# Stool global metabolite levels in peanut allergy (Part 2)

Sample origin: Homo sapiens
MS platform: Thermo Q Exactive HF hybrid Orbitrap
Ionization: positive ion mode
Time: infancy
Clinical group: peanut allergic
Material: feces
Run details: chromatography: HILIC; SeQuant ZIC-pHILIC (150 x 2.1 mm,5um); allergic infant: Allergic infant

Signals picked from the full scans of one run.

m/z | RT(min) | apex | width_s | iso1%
283.0430 | 10.86 | 9.8e4 | 18 | -
164.0295 | 10.86 | 9.7e4 | 19 | -
425.1788 | 10.86 | 8.9e4 | 12 | -
308.1199 | 10.88 | 3.1e5 | 15 | -
121.0631 | 10.88 | 2.7e5 | 9 | -
218.1017 | 10.88 | 2.2e5 | 25 | -
190.0714 | 10.88 | 1.5e5 | 15 | -
232.1168 | 10.88 | 1.4e5 | 25 | -
256.0806 | 10.88 | 1.3e5 | 15 | -
120.0528 | 10.88 | 1.2e5 | 13 | -
124.0730 | 10.88 | 1.1e5 | 11 | -
156.1126 | 10.91 | 6.4e5 | 5 | -
237.1153 | 10.91 | 4.7e5 | 19 | 17
202.1078 | 10.91 | 3.7e5 | 11 | -
107.0659 | 10.91 | 2.3e5 | 11 | -
235.0997 | 10.91 | 2.2e5 | 13 | -
132.0927 | 10.91 | 1.8e5 | 11 | -
95.0611 | 10.91 | 1.5e5 | 16 | -
210.0785 | 10.91 | 1.4e5 | 14 | -
280.0856 | 10.91 | 1.4e5 | 8 | -
119.7537 | 10.91 | 1.2e5 | 15 | -
187.0609 | 10.91 | 1.2e5 | 9 | -
112.0874 | 10.91 | 1.1e5 | 12 | -
353.1571 | 10.91 | 1.0e5 | 10 | -
78.0678 | 10.91 | 9.9e4 | 12 | -
93.0453 | 10.91 | 9.7e4 | 7 | -
156.0412 | 10.93 | 6.6e5 | 12 | 13
121.0629 | 10.93 | 3.0e5 | 9 | -
123.0407 | 10.93 | 1.4e5 | 23 | -
353.1529 | 10.93 | 1.1e5 | 11 | -
346.1688 | 10.93 | 1.1e5 | 15 | -
182.0813 | 10.93 | 1.0e5 | 11 | -
276.1203 | 10.93 | 9.9e4 | 30 | -
156.1112 | 10.95 | 5.5e5 | 7 | -
209.0916 | 10.95 | 5.3e5 | 10 | 14
164.0853 | 10.95 | 4.2e5 | 16 | -
132.0381 | 10.95 | 2.3e5 | 7 | -
163.1330 | 10.95 | 1.9e5 | 8 | -
165.0500 | 10.95 | 9.7e4 | 13 | -
196.0822 | 10.97 | 5.8e5 | 18 | 5
